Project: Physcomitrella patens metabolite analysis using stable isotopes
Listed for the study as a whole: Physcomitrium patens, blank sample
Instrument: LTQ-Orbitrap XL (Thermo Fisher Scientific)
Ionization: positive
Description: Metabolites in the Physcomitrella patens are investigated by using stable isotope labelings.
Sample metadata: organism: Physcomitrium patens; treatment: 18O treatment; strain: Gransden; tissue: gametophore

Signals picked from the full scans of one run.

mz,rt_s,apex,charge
381.656,1153,8.5e4,1
762.304,1153,7.2e4,1
373.296,1153,6.9e4,1
219.170,1153,4.7e4,-
187.152,1153,4.1e4,2
174.112,1153,3.6e4,-
758.296,1155,1.3e5,1
374.145,1155,9.5e4,-
410.166,1155,6.2e4,1
376.223,1158,4.5e4,-
438.197,1158,3.3e4,1
378.227,1158,2.9e4,-
398.166,1160,6.8e4,-
381.139,1160,3.1e4,-
337.212,1163,8.9e4,1
404.155,1163,2.2e4,-
158.003,1168,1.5e5,-
382.161,1168,9.7e4,1
402.234,1168,3.7e4,-
622.213,1168,3.1e4,1
620.209,1168,2.1e4,1
261.087,1170,3.8e4,-
446.130,1170,3.7e4,-
245.161,1170,3.3e4,-
160.133,1170,2.8e4,-
205.191,1170,2.0e4,-
171.149,1173,1.4e5,-
130.159,1173,6.4e4,1
384.187,1175,1.1e5,1
412.218,1175,6.0e4,-
367.160,1175,4.5e4,-
259.202,1175,4.4e4,-
404.228,1178,8.2e4,-
406.232,1178,7.0e4,-
432.259,1178,6.9e4,-
434.264,1178,5.3e4,-
189.127,1178,4.6e4,-
410.181,1178,4.3e4,-
408.177,1178,4.2e4,1
385.317,1183,6.6e4,1
355.102,1183,5.2e4,-
337.092,1183,4.4e4,-
432.187,1183,3.5e4,-
460.312,1183,3.5e4,-
415.254,1183,3.0e4,-
333.097,1183,2.0e4,-
373.113,1185,1.2e5,1
418.171,1185,9.5e4,1
438.176,1185,7.2e4,1
436.172,1185,6.7e4,-
319.081,1185,4.9e4,-
412.170,1185,2.2e4,-
427.032,1185,2.2e4,-
410.166,1187,6.2e4,1
574.271,1192,7.5e4,-
576.275,1192,4.9e4,-
536.271,1192,2.3e4,-
272.186,1192,2.2e4,-
379.651,1195,8.3e4,2
378.649,1195,7.8e4,2
380.653,1195,7.7e4,2
535.143,1195,5.3e4,1
513.124,1195,5.2e4,1
381.656,1195,5.0e4,1
585.054,1195,3.1e4,-
397.102,1195,2.7e4,-
362.207,1195,2.2e4,-
158.003,1197,1.5e5,-
531.135,1197,1.1e5,1
412.181,1197,5.9e4,1
395.097,1197,4.5e4,1
394.180,1197,2.6e4,-
587.059,1197,2.3e4,-
464.192,1200,1.3e5,1
462.187,1200,7.8e4,1
446.181,1200,4.0e4,-
444.177,1200,2.4e4,-
149.045,1205,1.0e5,1
390.140,1205,9.0e4,1
190.071,1205,3.9e4,-
273.191,1205,3.7e4,-
227.150,1205,3.3e4,-
446.260,1205,3.1e4,-
324.069,1205,2.9e4,-
209.048,1205,2.5e4,-
167.055,1205,2.1e4,-
274.215,1207,1.1e5,-
273.205,1207,6.4e4,-
273.227,1207,4.9e4,-
273.182,1207,3.7e4,-
273.236,1207,3.6e4,-
273.198,1207,3.4e4,1
392.182,1207,2.9e4,-
394.186,1207,2.1e4,-
293.186,1207,2.0e4,-
474.212,1208,2.1e4,-
472.208,1208,2.1e4,-
758.296,1210,1.3e5,1
756.291,1210,9.0e4,1
273.208,1210,8.4e4,-
762.304,1210,6.1e4,1
398.202,1210,5.6e4,1
337.212,1210,4.4e4,-
400.206,1210,4.2e4,-
273.197,1210,4.1e4,1
363.165,1210,3.6e4,-
381.176,1210,2.6e4,-
365.169,1210,2.3e4,-
434.166,1212,3.7e4,-
232.118,1212,2.4e4,-
504.338,1215,2.9e4,-
459.280,1215,2.4e4,-
340.160,1217,4.8e4,-
480.162,1217,3.2e4,-
488.178,1217,2.8e4,-
482.166,1217,2.8e4,-
346.132,1217,2.6e4,-
309.108,1217,2.3e4,-
484.170,1217,2.3e4,1
490.183,1217,2.0e4,-
161.117,1219,8.5e4,-
143.107,1219,5.1e4,-
323.170,1219,3.5e4,-
368.228,1219,3.4e4,-
147.044,1219,2.6e4,-
149.048,1219,2.1e4,-
434.129,1222,1.3e5,1
238.201,1222,6.6e4,1
158.118,1222,4.4e4,-
203.175,1222,3.4e4,1
210.170,1222,2.8e4,-
399.092,1222,2.3e4,-
402.128,1224,1.2e5,1
445.182,1224,9.7e4,1
193.143,1224,6.4e4,1
280.121,1224,3.9e4,-
493.217,1224,2.7e4,-
491.213,1224,2.4e4,-
391.532,1226,5.7e4,-
290.160,1226,5.7e4,-
436.172,1228,1.5e5,1
309.191,1228,8.9e4,1
147.138,1228,6.0e4,-
311.195,1228,5.4e4,-
326.217,1228,4.8e4,-
440.180,1228,4.8e4,-
149.142,1228,3.6e4,-
328.222,1228,2.7e4,-
158.961,1231,1.3e5,-
306.999,1231,7.1e4,1
199.988,1231,5.5e4,-
302.020,1231,5.5e4,1
227.983,1231,4.3e4,-
508.239,1231,4.2e4,1
473.202,1231,3.1e4,-
475.206,1231,2.5e4,-
430.135,1231,2.3e4,-
265.972,1231,2.2e4,-
418.171,1233,1.1e5,1
427.032,1233,4.9e4,-
468.059,1233,3.7e4,-
337.092,1233,3.5e4,-
262.129,1233,2.5e4,-
426.025,1233,2.5e4,-
171.149,1238,1.3e5,-
474.161,1238,6.4e4,-
490.286,1238,3.5e4,-
669.276,1241,2.6e4,-
671.281,1241,2.2e4,1
346.132,1243,5.2e4,1
352.233,1243,4.2e4,-
548.364,1245,3.0e4,-
309.191,1245,2.6e4,-
503.306,1245,2.0e4,-
468.162,1248,1.6e5,1
424.182,1248,7.5e4,1
492.244,1248,7.5e4,1
457.207,1248,4.9e4,-
496.253,1248,3.6e4,-
459.211,1248,3.2e4,-
439.196,1248,2.4e4,-
411.092,1253,2.1e4,-
393.176,1255,1.5e5,1
375.165,1255,1.2e5,1
332.153,1255,9.9e4,1
438.234,1255,6.8e4,1
368.192,1255,5.4e4,-
231.050,1255,4.9e4,-
447.095,1255,4.5e4,1
357.154,1255,4.3e4,1
305.123,1255,3.4e4,-
418.080,1255,3.1e4,-
623.260,1255,2.7e4,1
209.543,1255,2.4e4,-
339.144,1255,2.3e4,-
377.053,1255,2.0e4,-
432.139,1257,1.4e5,1
413.108,1257,1.1e5,1
395.097,1257,7.3e4,-
415.112,1257,5.3e4,-
352.233,1257,4.7e4,-
350.207,1257,4.3e4,-
397.102,1257,3.8e4,-
458.166,1257,2.7e4,-
307.175,1257,2.4e4,-
288.231,1259,4.8e4,-
442.192,1259,2.0e4,-
262.129,1262,2.1e4,-
461.195,1264,4.9e4,1
653.271,1266,4.5e4,1
657.279,1266,2.7e4,1
466.182,1266,2.7e4,-
534.312,1266,2.4e4,-
249.060,1268,1.4e5,1
438.048,1268,1.2e5,1
429.176,1268,1.1e5,1
431.180,1268,8.2e4,1
376.223,1268,6.6e4,1
326.181,1268,5.6e4,-
443.027,1268,4.5e4,-
193.020,1268,3.5e4,-
660.271,1268,3.4e4,1
240.041,1268,3.3e4,-
433.184,1268,3.3e4,1
147.102,1268,3.2e4,-
145.050,1268,2.9e4,-
266.087,1268,2.6e4,-
378.227,1268,2.6e4,1
370.062,1268,2.5e4,-
219.528,1268,2.4e4,-
365.084,1268,2.4e4,-
562.062,1268,2.4e4,-
431.077,1268,2.3e4,-
289.071,1268,2.3e4,-
564.359,1271,1.6e5,1
404.155,1271,6.6e4,-
406.159,1271,4.8e4,-
351.108,1271,4.3e4,-
393.141,1271,4.1e4,-
460.145,1271,2.5e4,-
395.145,1271,2.4e4,-
547.333,1271,2.0e4,-
482.212,1273,3.6e4,-
424.182,1273,3.5e4,1
484.216,1273,2.0e4,-
651.266,1275,4.1e4,1
490.229,1275,3.6e4,-
290.196,1275,3.3e4,1
492.233,1275,3.0e4,-
480.208,1275,2.3e4,-
468.162,1278,1.6e5,1
412.218,1278,1.4e5,1
171.149,1278,1.4e5,-
158.003,1278,1.3e5,-
293.087,1278,4.5e4,-
311.097,1278,4.1e4,-
275.076,1278,2.3e4,-
321.158,1283,2.2e4,-
478.171,1285,4.5e4,1
623.260,1285,4.4e4,1
366.140,1285,3.5e4,-
154.990,1285,3.5e4,-
627.269,1285,3.3e4,1
476.167,1285,3.1e4,1
621.256,1285,2.2e4,1
319.154,1285,2.1e4,-
428.201,1288,5.4e4,-
391.160,1288,4.7e4,-
409.171,1288,3.4e4,-
386.015,1288,3.3e4,1
393.164,1288,3.0e4,-
357.062,1288,2.9e4,1
411.175,1288,2.3e4,-
158.003,1290,1.2e5,-
578.338,1293,2.1e4,-
608.385,1295,8.9e4,1
392.218,1295,6.2e4,-
529.126,1295,3.8e4,-
518.260,1295,3.1e4,-
455.191,1297,1.1e5,1
307.202,1297,4.8e4,-
527.121,1297,4.7e4,-
649.251,1297,2.3e4,-
207.138,1297,2.1e4,-
287.167,1299,8.0e4,-
287.297,1299,6.5e4,-
287.157,1299,5.5e4,-
287.313,1299,4.9e4,-
287.151,1299,3.9e4,-
834.328,1299,3.8e4,-
188.625,1299,3.7e4,-
188.645,1299,2.9e4,-
287.127,1299,2.6e4,-
287.112,1299,2.1e4,3
287.373,1299,2.1e4,-
288.242,1300,1.3e5,-
468.161,1300,1.1e5,1
287.798,1300,4.8e4,-
188.639,1300,4.0e4,-
188.642,1300,3.9e4,-
578.155,1300,3.5e4,-
132.102,1300,3.4e4,-
578.218,1300,3.2e4,-
694.255,1300,3.1e4,-
188.650,1300,3.1e4,-
286.668,1300,2.9e4,3
578.262,1300,2.9e4,-
130.086,1300,2.8e4,-
197.965,1300,2.5e4,-
228.159,1300,2.5e4,-
188.604,1300,2.5e4,-
432.187,1300,2.2e4,-
188.658,1300,2.2e4,-
188.600,1300,2.2e4,-
360.121,1302,1.2e5,1
287.275,1302,8.9e4,-
287.187,1302,8.5e4,-
287.202,1302,8.4e4,-
365.084,1302,8.1e4,-
287.266,1302,7.8e4,1
287.260,1302,7.4e4,1
197.969,1302,4.7e4,-
188.630,1302,4.4e4,-
287.142,1302,4.4e4,-
188.635,1302,4.3e4,-
188.619,1302,4.3e4,-
188.627,1302,4.3e4,-
188.622,1302,4.3e4,-
360.105,1302,3.9e4,-
737.121,1302,3.9e4,-
188.615,1302,3.7e4,-
360.151,1302,3.6e4,-
562.062,1302,3.6e4,-
188.611,1302,3.3e4,-
188.647,1302,3.3e4,-
287.322,1302,3.2e4,-
188.607,1302,3.0e4,-
578.186,1302,2.7e4,-
360.164,1302,2.6e4,-
360.091,1302,2.5e4,-
578.201,1302,2.5e4,-
188.652,1302,2.4e4,-
360.077,1302,2.2e4,-
188.655,1302,2.2e4,-
1027.294,1303,1.7e5,-
883.205,1303,1.6e5,2
933.251,1303,1.4e5,1
231.050,1303,1.4e5,-
538.141,1303,1.2e5,-
443.082,1303,1.2e5,-
1080.204,1303,1.0e5,-
555.135,1303,1.0e5,-
367.060,1303,9.8e4,1
537.183,1303,9.5e4,1
738.109,1303,9.3e4,-
1051.252,1303,9.2e4,1
249.061,1303,8.5e4,-
1054.253,1303,8.1e4,2
707.180,1303,7.9e4,-
1055.757,1303,7.8e4,-
127.039,1303,7.7e4,-
709.156,1303,7.5e4,1
533.124,1303,6.4e4,2
404.155,1303,6.1e4,-
213.039,1303,5.9e4,-
1029.299,1303,5.8e4,-
515.124,1303,5.7e4,-
381.058,1303,5.7e4,-
413.066,1303,5.6e4,-
203.070,1303,5.2e4,-
745.168,1303,4.9e4,-
357.082,1303,4.6e4,-
537.124,1303,4.4e4,-
436.053,1303,4.2e4,1
185.060,1303,4.1e4,-
644.067,1303,3.8e4,-
667.187,1303,3.5e4,-
740.285,1303,3.1e4,-
387.067,1303,2.8e4,-
729.161,1303,2.6e4,-
161.060,1303,2.5e4,-
611.208,1303,2.4e4,-
723.144,1303,2.3e4,-
738.281,1303,2.3e4,-
413.156,1303,2.0e4,-
307.081,1305,1.3e5,1
211.542,1305,8.3e4,-
362.076,1305,8.2e4,2
290.087,1305,6.7e4,-
189.039,1305,5.0e4,-
276.144,1305,4.6e4,-
396.014,1305,4.3e4,-
323.041,1305,4.2e4,-
478.067,1305,3.1e4,-
540.112,1305,3.1e4,-
266.087,1305,2.8e4,-
364.211,1305,2.4e4,-
145.049,1305,2.3e4,-
742.289,1305,2.0e4,-
437.041,1307,7.4e4,-
